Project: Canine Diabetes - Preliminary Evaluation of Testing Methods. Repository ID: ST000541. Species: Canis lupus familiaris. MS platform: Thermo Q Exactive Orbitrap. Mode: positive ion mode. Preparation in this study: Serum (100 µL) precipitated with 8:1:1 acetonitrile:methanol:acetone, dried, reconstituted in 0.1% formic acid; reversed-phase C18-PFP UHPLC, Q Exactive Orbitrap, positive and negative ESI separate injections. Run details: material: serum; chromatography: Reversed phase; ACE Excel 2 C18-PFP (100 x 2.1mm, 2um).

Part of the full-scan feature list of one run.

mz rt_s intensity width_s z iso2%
188.128 445 2.5e5 2 1 -
143.073 445 6.4e5 2 1 -
160.075 445 3.9e5 2 - -
262.014 445 3.6e5 2 1 -
180.519 445 3.0e5 2 2 -
201.033 445 2.7e5 2 2 -
218.969 445 1.8e5 5 - -
189.525 446 3.8e5 2 2 -
192.069 446 2.1e5 2 - -
144.081 446 6.4e5 3 - -
336.032 446 2.2e5 5 - -
184.075 446 1.8e5 2 - -
224.068 446 8.2e5 2 1 -
319.135 446 1.7e5 2 - -
314.180 446 2.0e5 2 - -
307.977 447 4.0e5 2 1 -
223.107 447 2.7e5 2 1 -
231.170 447 2.6e5 2 - -
136.112 448 3.0e5 3 1 -
132.081 448 2.5e5 6 - -
152.036 448 3.3e5 2 2 -
206.044 448 2.5e5 2 1 -
102.061 449 1.9e5 11 - -
89.507 449 1.1e6 2 - -
179.068 449 2.2e5 2 - -
146.060 450 1.0e6 2 1 -
83.517 451 1.7e5 5 - -
243.182 451 3.6e5 4 2 -
97.514 451 3.3e5 82 - -
257.128 451 3.3e5 2 1 -
183.113 451 2.2e5 2 1 -
197.128 451 5.0e5 2 1 -
194.175 451 2.3e5 8 - -
88.023 451 2.0e5 2 - -
180.099 451 2.0e5 8 - -
349.182 451 3.5e5 2 1 -
327.200 451 2.5e5 2 1 -
166.143 451 2.0e5 8 - -
186.018 452 1.6e5 81 - -
102.006 452 1.8e5 1 - -
217.096 452 1.7e5 2 - -
83.517 452 1.7e5 2 - -
188.128 453 4.0e5 2 1 -
82.022 453 4.5e5 6 - -
131.106 453 2.4e5 8 1 -
111.537 453 3.3e5 50 - -
156.042 453 1.9e5 9 - -
89.507 453 1.0e6 5 - -
172.102 453 1.9e5 8 - -
128.049 453 1.8e5 3 - -
146.060 454 9.8e5 2 1 -
247.143 454 4.9e5 2 1 -
152.036 454 2.1e5 2 - -
215.125 454 2.0e5 4 - -
117.091 454 2.0e5 9 - -
224.091 454 6.7e5 2 1 -
79.018 454 5.5e5 3 - -
225.123 455 4.0e5 2 1 7
73.065 455 2.6e5 8 - -
91.524 455 1.9e5 47 - -
77.999 455 1.6e5 2 - -
99.014 455 2.8e5 5 - -
123.049 455 2.2e5 27 - -
190.107 455 1.7e5 2 - -
183.112 456 3.4e5 2 1 -
83.517 456 1.7e5 2 - -
172.096 456 3.4e5 2 1 -
109.521 456 2.0e5 40 - -
102.007 456 1.6e5 1 - -
82.022 456 4.4e5 3 - -
169.086 456 1.9e5 2 - -
74.023 456 3.4e5 1 - -
79.018 457 8.0e5 1 - -
113.035 457 2.4e5 1 - -
230.097 457 9.3e5 2 - -
89.507 457 8.7e5 2 - -
261.122 457 6.3e5 2 - -
134.093 457 2.4e5 1 - -
264.141 457 2.1e5 1 - -
108.536 457 1.8e5 3 - -
431.168 457 1.7e5 2 - -
205.404 457 5.9e5 3 - -
204.786 457 4.5e5 3 - -
168.016 457 3.2e5 79 - -
77.038 457 3.1e5 1 - -
90.507 457 2.1e5 6 - -
224.070 457 6.0e5 2 - -
249.060 457 4.8e5 2 - -
162.110 457 4.5e5 2 - -
190.083 457 2.8e5 2 - -
243.053 457 1.0e6 3 - -
115.053 457 6.9e5 2 1 -
447.132 457 5.7e5 2 1 -
142.065 457 4.5e5 2 - -
651.222 457 3.9e5 1 1 -
206.024 457 3.6e5 2 - -
163.052 458 1.3e6 3 - -
143.072 458 1.3e6 2 - -
142.539 458 5.1e5 3 - -
119.090 458 2.8e5 3 - -
632.248 458 2.6e5 1 - -
221.092 458 8.9e5 2 - -
170.060 458 8.1e5 2 - -
237.086 458 4.1e5 2 - -
206.180 458 3.8e5 2 - -
158.060 458 3.4e5 2 - -
346.154 458 3.0e5 1 - -
91.054 458 2.1e5 1 - -
157.076 458 3.3e5 3 - -
219.075 458 2.9e5 2 - -
77.038 458 2.8e5 1 - -
204.090 458 5.0e5 2 - -
147.063 458 3.7e5 2 - -
203.082 458 3.5e5 2 - -
173.070 458 2.4e5 3 - -
210.120 458 2.4e5 1 - -
79.018 458 7.9e5 1 - -
151.544 458 5.5e5 3 - -
225.151 458 3.7e5 4 - -
305.020 458 1.8e5 3 - -
217.096 458 7.0e5 1 - -
120.044 458 4.0e5 2 - -
113.035 458 2.6e5 2 - -
358.205 458 1.9e5 1 - -
111.541 459 8.0e5 4 - -
89.507 459 1.1e6 4 - -
138.055 459 3.9e5 2 - -
79.018 459 7.9e5 3 - -
88.023 459 2.4e5 20 - -
193.143 459 1.7e5 2 - -
215.125 459 3.6e5 5 - -
101.528 460 1.7e5 8 - -
265.154 461 2.2e5 2 1 -
83.517 461 1.7e5 1 - -
82.022 461 5.0e5 3 - -
124.076 461 2.8e5 2 - -
91.524 461 1.7e5 8 - -
102.007 461 2.0e5 3 - -
225.123 461 1.2e6 2 1 -
226.104 461 3.5e5 2 1 -
264.142 461 2.1e5 2 - -
204.123 461 1.8e5 3 - -
261.123 462 8.5e5 2 1 -
185.128 462 1.9e5 2 - -
388.253 462 9.7e5 2 1 4
243.182 462 4.8e5 5 2 -
393.208 462 2.1e5 2 1 -
77.999 462 1.7e5 5 - -
171.993 462 5.6e5 238 1 -
99.014 462 3.1e5 28 - -
371.227 462 1.8e5 2 1 -
186.956 462 1.9e5 78 - -
113.963 463 3.3e5 94 - -
102.061 463 2.1e5 6 - -
79.018 463 4.7e5 6 - -
100.029 463 3.3e5 109 - -
83.517 464 2.0e5 3 - -
154.990 464 4.8e5 272 - -
174.112 464 4.6e5 2 1 -
111.117 464 2.9e5 2 1 -
251.102 464 4.2e5 2 1 -
82.537 465 5.5e5 28 - -
82.022 465 5.2e5 4 - -
91.024 465 2.9e5 115 - -
295.128 465 1.2e6 2 1 3
294.100 465 1.9e5 2 - -
98.984 465 2.4e5 140 - -
70.012 466 1.1e6 35 - -
226.104 466 2.6e5 2 1 -
89.507 466 1.1e6 5 - -
102.007 466 2.3e5 3 - -
82.022 466 5.2e5 2 - -
198.055 466 3.6e5 2 - -
83.517 467 2.0e5 1 - -
92.522 468 5.5e5 141 - -
228.062 468 3.8e5 2 1 -
83.517 468 1.8e5 2 - -
146.060 468 1.8e5 2 - -
158.096 468 7.2e5 3 1 -
130.159 469 1.2e6 3 1 -
175.107 469 3.8e5 2 1 6
132.102 469 3.5e5 2 1 -
250.053 469 2.2e5 2 1 -
402.232 469 1.7e5 2 1 -
79.018 470 4.9e5 3 - -
244.154 470 5.9e5 2 1 -
432.279 471 7.8e5 2 1 4
216.101 471 4.1e5 2 1 -
141.044 471 2.2e5 2 - -
82.022 471 5.2e5 6 - -
79.018 471 4.6e5 5 - -
267.119 471 2.5e5 2 1 -
102.006 471 2.1e5 2 - -
278.138 472 1.8e5 2 - -
174.102 472 5.1e5 2 - -
89.507 472 1.2e6 6 - -
169.086 472 2.8e5 2 1 -
209.078 472 2.7e5 2 1 -
204.065 472 2.5e5 2 1 -
204.122 472 1.7e5 2 - -
